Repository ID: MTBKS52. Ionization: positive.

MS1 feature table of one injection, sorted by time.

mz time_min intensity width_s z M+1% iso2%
686.648 15.43 2.0e1 6 - - -
570.608 15.43 1.2e1 11 - - -
568.578 15.44 3.6e1 11 - - -
520.495 15.44 2.9e1 5 - - -
607.598 15.44 2.7e1 15 - - -
664.662 15.44 2.7e1 8 - - -
482.465 15.44 2.4e1 7 - - -
529.264 15.44 2.0e1 9 - - -
673.643 15.44 1.3e1 4 - - -
103.959 15.45 2.3e1 5 - - -
506.467 15.45 2.0e1 4 - - -
562.530 15.46 4.5e1 7 - - -
602.558 15.46 3.0e1 7 - - -
579.579 15.46 2.5e1 4 - - -
580.220 15.46 2.1e1 5 - - -
656.621 15.46 1.6e1 6 - - -
144.986 15.47 5.4e1 14 - - -
485.297 15.47 4.5e1 8 - - -
510.502 15.47 4.3e1 7 - - -
494.472 15.47 3.0e1 18 - - -
302.978 15.47 2.8e1 7 - - -
572.516 15.47 2.5e1 4 - - -
684.661 15.47 2.2e1 7 - - -
638.652 15.47 3.6e1 8 - - -
549.517 15.47 3.1e1 5 - - -
644.609 15.47 2.7e1 7 - - -
558.514 15.47 1.9e1 6 - - -
531.286 15.47 1.9e1 8 - - -
533.497 15.47 1.4e1 6 - - -
682.152 15.47 1.1e1 7 - - -
526.538 15.48 3.7e1 7 - - -
145.959 15.48 3.5e1 14 - - -
447.254 15.48 2.8e1 3 - - -
595.599 15.48 2.7e1 7 - - -
631.591 15.48 2.4e1 3 - - -
609.622 15.48 2.2e1 6 - - -
555.558 15.48 1.8e1 3 - - -
302.904 15.48 1.5e1 5 - - -
718.704 15.48 1.4e1 5 - - -
552.546 15.49 5.6e1 7 - - -
630.595 15.49 2.8e1 5 - - -
102.128 15.49 1.7e1 10 - - -
246.885 15.49 1.1e1 3 - - -
185.995 15.49 1.0e1 5 - - -
596.612 15.50 4.3e1 4 - - -
622.638 15.50 4.1e1 7 - - -
582.592 15.50 3.9e1 7 - - -
563.535 15.50 2.8e1 6 - - -
529.258 15.50 2.4e1 4 - - -
659.629 15.50 2.0e1 3 - - -
663.673 15.50 1.6e1 4 - - -
468.457 15.50 1.3e1 5 - - -
186.986 15.51 4.8e1 9 - - -
496.484 15.51 3.1e1 6 - - -
156.995 15.51 1.5e1 3 - - -
564.552 15.52 5.6e1 27 - - -
646.632 15.52 4.3e1 10 - - -
608.611 15.52 4.3e1 23 - - -
284.915 15.52 3.3e1 8 - - -
542.210 15.52 2.5e1 7 - - -
494.467 15.52 2.4e1 4 - - -
530.363 15.52 1.5e1 4 - - -
521.507 15.52 1.5e1 5 - - -
576.549 15.53 4.3e1 5 - - -
624.636 15.53 3.5e1 4 - - -
560.520 15.53 3.2e1 20 - - -
553.555 15.53 3.1e1 3 - - -
567.564 15.53 2.5e1 3 - - -
165.991 15.53 2.5e1 6 - - -
716.705 15.53 1.8e1 5 - - -
167.985 15.53 1.0e1 3 - - -
688.678 15.53 2.5e1 10 - - -
621.633 15.53 2.3e1 5 - - -
113.971 15.53 1.3e1 5 - - -
728.717 15.53 1.2e1 5 - - -
709.139 15.53 1.2e1 4 - - -
585.508 15.53 9.8e0 6 - - -
524.524 15.54 5.0e1 11 - - -
596.621 15.54 4.1e1 7 - - -
508.496 15.54 3.8e1 10 - - -
652.672 15.54 2.5e1 5 - - -
535.520 15.54 2.4e1 3 - - -
547.504 15.54 2.3e1 7 - - -
112.089 15.54 1.7e1 8 - - -
114.019 15.54 1.7e1 3 - - -
102.506 15.54 1.1e1 11 - - -
634.634 15.55 4.7e1 9 - - -
498.508 15.55 2.6e1 10 - - -
570.596 15.55 1.8e1 3 - - -
651.677 15.55 1.8e1 7 - - -
693.690 15.55 1.4e1 5 - - -
138.981 15.56 2.3e1 14 - - -
672.650 15.56 2.1e1 6 - - -
612.680 15.56 1.8e1 4 - - -
224.997 15.56 1.1e1 5 - - -
545.484 15.56 9.2e0 3 - - -
566.569 15.57 5.8e1 14 - - -
590.561 15.57 4.8e1 3 - - -
146.983 15.57 3.0e1 11 - - -
574.530 15.57 3.0e1 4 - - -
690.687 15.57 2.3e1 8 - - -
705.700 15.57 1.2e1 4 - - -
552.557 15.58 5.6e1 9 - - -
634.622 15.58 4.9e1 9 - - -
539.539 15.58 2.7e1 4 - - -
598.629 15.58 2.1e1 4 - - -
718.718 15.58 1.9e1 4 - - -
574.383 15.58 1.7e1 4 - - -
103.961 15.58 1.4e1 5 - - -
650.661 15.58 3.8e1 6 - - -
142.994 15.58 2.9e1 9 - - -
543.199 15.58 2.6e1 4 - - -
575.531 15.58 2.2e1 3 - - -
165.996 15.58 2.1e1 7 - - -
337.277 15.58 2.1e1 4 - - -
927.249 15.58 2.0e1 4 - - -
561.520 15.58 1.8e1 4 - - -
286.919 15.58 1.7e1 5 - - -
636.644 15.59 4.4e1 6 - - -
508.484 15.59 3.6e1 4 - - -
537.524 15.59 2.5e1 8 - - -
302.987 15.59 1.6e1 6 - - -
137.966 15.59 1.5e1 8 - - -
170.096 15.59 1.2e1 5 - - -
594.603 15.60 5.2e1 12 - - -
562.538 15.60 4.9e1 4 - - -
100.012 15.60 4.7e1 20 - - -
546.505 15.60 3.2e1 8 - - -
103.958 15.60 2.5e1 7 - - -
572.527 15.60 2.4e1 5 - - -
514.531 15.60 1.8e1 5 - - -
588.549 15.61 4.4e1 16 - - -
467.284 15.61 3.4e1 9 - - -
660.641 15.61 3.3e1 11 - - -
639.658 15.61 1.8e1 9 - - -
273.172 15.61 1.3e1 5 - - -
157.088 15.61 1.2e1 6 - - -
622.631 15.62 5.0e1 7 - - -
554.560 15.62 5.0e1 6 - - -
485.286 15.62 3.6e1 6 - - -
586.530 15.62 2.5e1 3 - - -
658.616 15.62 2.5e1 4 - - -
529.255 15.62 2.5e1 4 - - -
484.493 15.62 2.1e1 18 - - -
522.500 15.63 4.0e1 6 - - -
637.645 15.63 2.7e1 5 - - -
704.703 15.63 2.5e1 7 - - -
633.620 15.63 2.3e1 4 - - -
659.630 15.63 2.2e1 5 - - -
665.681 15.63 2.0e1 4 - - -
493.259 15.63 1.4e1 4 - - -
717.700 15.63 1.3e1 6 - - -
171.157 15.63 1.0e1 5 - - -
639.188 15.63 1.0e1 4 - - -
566.563 15.64 5.8e1 6 - - -
564.558 15.64 5.7e1 5 - - -
602.565 15.64 4.3e1 6 - - -
449.265 15.64 2.6e1 6 - - -
651.661 15.64 2.1e1 4 - - -
532.482 15.64 2.0e1 4 - - -
112.095 15.64 1.9e1 9 - - -
337.272 15.64 1.7e1 7 - - -
515.544 15.64 1.0e1 5 - - -
113.523 15.64 1.0e1 4 - - -
597.613 15.64 2.6e1 10 - - -
498.517 15.64 2.6e1 4 - - -
548.522 15.65 5.2e1 24 - - -
617.572 15.65 2.8e1 6 - - -
589.547 15.65 2.6e1 5 - - -
592.584 15.66 5.9e1 16 - - -
186.985 15.66 3.6e1 12 - - -
644.617 15.66 3.0e1 7 - - -
429.411 15.66 2.3e1 9 - - -
541.546 15.66 2.2e1 6 - - -
643.596 15.66 1.5e1 6 - - -
598.642 15.66 1.3e1 4 - - -
699.663 15.66 1.0e1 4 - - -
480.462 15.67 1.6e1 7 - - -
407.341 15.68 2.6e1 4 - - -
532.504 15.68 1.8e1 3 - - -
665.697 15.68 1.7e1 5 - - -
660.651 15.69 3.7e1 16 - - -
508.478 15.69 3.1e1 5 - - -
506.475 15.69 2.6e1 5 - - -
629.587 15.69 2.2e1 12 - - -
645.628 15.69 2.0e1 7 - - -
556.485 15.69 1.2e1 3 - - -
170.098 15.69 1.0e1 8 - - -
144.983 15.69 5.2e1 3 - - -
510.507 15.69 4.3e1 9 - - -
540.558 15.69 4.1e1 8 - - -
165.993 15.69 1.9e1 8 - - -
542.551 15.69 1.9e1 4 - - -
649.655 15.69 1.7e1 5 - - -
653.698 15.69 1.2e1 6 - - -
698.668 15.69 1.0e1 4 - - -
604.586 15.70 5.4e1 13 - - -
619.599 15.70 2.8e1 7 - - -
667.636 15.70 1.1e1 3 - - -
478.442 15.70 9.6e0 5 - - -
592.593 15.71 5.9e1 4 - - -
758.494 15.71 4.2e1 3 - - -
686.657 15.71 2.6e1 10 - - -
486.507 15.71 1.2e1 4 - - -
763.454 15.72 5.6e1 4 - - -
534.507 15.72 4.1e1 12 - - -
664.675 15.72 3.8e1 15 - - -
314.285 15.72 2.9e1 6 - - -
365.278 15.72 2.7e1 6 - - -
117.965 15.72 1.5e1 5 - - -
183.966 15.72 1.0e1 5 - - -
141.984 15.73 5.1e1 6 - - -
616.588 15.73 3.5e1 13 - - -
764.447 15.73 2.9e1 4 - - -
600.556 15.73 2.7e1 9 - - -
565.542 15.73 2.6e1 4 - - -
787.526 15.73 2.0e1 5 - - -
613.556 15.73 1.8e1 3 - - -
144.987 15.74 5.8e1 4 - - -
565.555 15.74 3.2e1 4 - - -
623.630 15.74 3.1e1 11 - - -
102.130 15.74 2.7e1 9 - - -
688.675 15.74 2.5e1 8 - - -
702.692 15.74 2.3e1 5 - - -
598.627 15.74 2.0e1 6 - - -
541.557 15.74 1.7e1 6 - - -
841.523 15.75 6.0e1 5 - - -
522.506 15.75 4.1e1 6 - - -
649.642 15.75 2.8e1 10 - - -
663.661 15.75 1.9e1 4 - - -
643.605 15.75 1.4e1 4 - - -
538.536 15.75 5.5e1 14 - - -
574.532 15.75 3.8e1 8 - - -
644.611 15.75 3.3e1 4 - - -
546.498 15.75 2.9e1 6 - - -
182.194 15.75 2.3e1 17 - - -
786.527 15.75 2.1e1 5 - - -
677.676 15.75 2.1e1 8 - - -
137.970 15.75 1.3e1 5 - - -
567.569 15.76 5.1e1 15 - - -
540.550 15.76 4.4e1 13 - - -
593.577 15.76 4.4e1 4 - - -
508.276 15.76 4.1e1 7 - - -
605.587 15.76 3.4e1 18 - - -
145.955 15.76 2.9e1 15 - - -
546.511 15.76 2.8e1 5 - - -
556.584 15.76 2.5e1 6 - - -
570.587 15.76 2.3e1 4 - - -
712.668 15.76 1.8e1 6 - - -
627.654 15.76 1.4e1 4 - - -
141.955 15.76 1.3e1 8 - - -
715.203 15.77 2.5e1 14 - - -
631.586 15.77 2.3e1 4 - - -
541.204 15.77 2.1e1 4 - - -
602.571 15.78 4.1e1 4 - - -
508.491 15.78 3.6e1 16 - - -
579.562 15.78 3.5e1 9 - - -
661.645 15.78 2.5e1 6 - - -
355.197 15.78 1.8e1 4 - - -
493.446 15.78 1.3e1 5 - - -
609.620 15.79 3.7e1 4 - - -
398.219 15.79 3.5e1 4 - - -
628.579 15.79 3.0e1 5 1 60 -
633.611 15.79 2.8e1 3 - - -
656.600 15.79 2.8e1 4 - - -
758.495 15.79 1.6e1 4 - - -
539.539 15.80 3.3e1 11 - - -
399.214 15.80 3.2e1 5 - - -
393.238 15.80 2.4e1 4 - - -
471.254 15.80 2.3e1 6 - - -
659.637 15.80 2.0e1 3 - - -
337.278 15.80 2.0e1 10 - - -
250.178 15.80 1.5e1 4 - - -
662.658 15.80 4.7e1 14 1 48 -
610.631 15.80 4.3e1 23 - - -
614.553 15.80 4.2e1 5 - - -
687.657 15.80 2.3e1 4 - - -
673.648 15.80 1.6e1 5 - - -
701.667 15.80 1.3e1 4 - - -
648.638 15.81 4.9e1 3 - - -
512.520 15.81 3.4e1 21 - - -
537.517 15.81 3.0e1 5 - - -
521.493 15.81 2.2e1 7 - - -
700.650 15.81 2.1e1 4 - - -
625.652 15.81 2.0e1 5 - - -
528.556 15.81 1.8e1 10 - - -
527.542 15.81 1.8e1 3 - - -
505.453 15.81 1.6e1 5 - - -
112.090 15.81 1.6e1 4 - - -
740.684 15.81 1.4e1 4 - - -
590.568 15.82 5.8e1 29 - - -
245.881 15.82 3.1e1 4 - - -
498.514 15.82 2.4e1 4 - - -
547.501 15.82 2.3e1 5 - - -
696.650 15.82 2.1e1 3 - - -
525.520 15.82 2.1e1 3 - - -
631.600 15.82 2.0e1 4 - - -
557.468 15.82 1.6e1 4 - - -
486.520 15.82 1.3e1 5 - - -
479.454 15.82 9.1e0 5 - - -
536.523 15.83 5.1e1 19 - - -
634.630 15.83 5.1e1 10 1 61 -
658.635 15.83 4.4e1 6 - - -
593.590 15.83 3.7e1 5 - - -
619.594 15.83 3.1e1 6 - - -
391.291 15.83 1.7e1 3 - - -
928.233 15.83 1.3e1 5 - - -
644.621 15.84 4.1e1 9 - - -
535.495 15.84 2.5e1 4 - - -
105.956 15.84 1.1e1 15 - - -
554.570 15.85 6.0e1 9 - - -
550.534 15.85 5.9e1 13 - - -
562.538 15.85 5.2e1 13 - - -
588.564 15.85 4.4e1 5 - - -
610.622 15.85 4.2e1 5 - - -
112.519 15.85 3.4e1 14 - - -
146.987 15.85 3.0e1 6 - - -
665.664 15.85 2.8e1 5 - - -
384.347 15.85 2.0e1 5 - - -
710.650 15.85 1.1e1 5 - - -
742.695 15.85 1.0e1 5 - - -
558.505 15.86 1.9e1 5 - - -
744.704 15.86 1.6e1 5 - - -
407.343 15.86 1.3e1 3 - - -
632.617 15.86 4.7e1 7 - - -
602.564 15.86 4.4e1 11 - - -
586.535 15.86 2.9e1 13 - - -
651.654 15.86 2.8e1 3 - - -
678.683 15.86 2.5e1 6 - - -
506.475 15.86 2.3e1 4 - - -
575.532 15.86 2.2e1 4 - - -
717.712 15.86 1.4e1 3 - - -
100.962 15.86 1.1e1 4 - - -
140.998 15.87 4.6e1 17 - - -
607.600 15.87 3.5e1 19 - - -
551.533 15.87 3.3e1 22 - - -
577.552 15.87 3.2e1 22 - - -
103.958 15.87 2.6e1 7 - - -
647.632 15.87 2.5e1 8 - - -
637.649 15.87 2.4e1 5 - - -
484.490 15.87 2.2e1 4 - - -
507.464 15.87 1.6e1 6 - - -
601.537 15.88 2.4e1 5 - - -
517.458 15.88 1.0e1 4 - - -
638.656 15.89 4.5e1 8 - - -
141.989 15.89 3.3e1 9 - - -
339.185 15.89 3.1e1 4 - - -
496.483 15.89 2.5e1 2 - - -
505.246 15.89 1.9e1 7 - - -
618.599 15.90 5.9e1 3 - - -
664.678 15.90 4.9e1 4 - - -
630.598 15.90 4.5e1 15 - - -
482.469 15.90 2.4e1 3 - - -
695.730 15.90 1.1e1 9 - - -
560.532 15.91 3.3e1 6 - - -
382.210 15.91 2.3e1 4 - - -
149.025 15.91 1.2e1 7 - - -
705.712 15.91 1.1e1 4 - - -
568.577 15.91 5.9e1 4 - - -
676.668 15.91 3.7e1 11 - - -
532.489 15.91 2.9e1 3 - - -
520.488 15.91 2.6e1 10 - - -
597.625 15.91 2.2e1 8 - - -
561.515 15.91 2.2e1 8 - - -
339.351 15.91 2.1e1 4 - - -
527.527 15.91 1.9e1 4 - - -
624.642 15.92 4.2e1 14 - - -
581.584 15.92 3.8e1 19 - - -
484.500 15.92 1.5e1 5 - - -
740.697 15.92 1.3e1 5 - - -
669.588 15.92 1.0e1 6 - - -
606.589 15.93 5.9e1 6 - - -
603.564 15.93 3.4e1 12 - - -
692.691 15.93 2.4e1 5 - - -
464.416 15.93 1.4e1 3 - - -
483.467 15.93 1.0e1 4 - - -
524.519 15.94 4.8e1 24 - - -
574.539 15.94 4.3e1 7 - - -
588.553 15.94 3.9e1 5 - - -
548.522 15.94 3.4e1 7 - - -
637.636 15.94 3.4e1 7 - - -
471.252 15.94 2.1e1 3 - - -
170.099 15.94 1.6e1 4 - - -
110.021 15.94 1.0e1 5 - - -
636.646 15.95 5.3e1 22 - - -
618.592 15.95 5.3e1 2 - - -
616.584 15.95 4.6e1 20 - - -
595.594 15.95 3.9e1 8 - - -
223.991 15.95 2.8e1 6 - - -
633.624 15.95 2.8e1 5 - - -
508.287 15.95 2.1e1 4 - - -
184.990 15.96 5.8e1 18 - - -
562.537 15.96 5.1e1 19 - - -
593.577 15.96 3.5e1 5 - - -
510.498 15.96 3.3e1 4 - - -
631.605 15.96 3.1e1 7 - - -
537.527 15.96 2.4e1 5 - - -
601.544 15.96 2.3e1 6 - - -
102.130 15.96 2.0e1 6 - - -
535.509 15.96 1.8e1 5 - - -
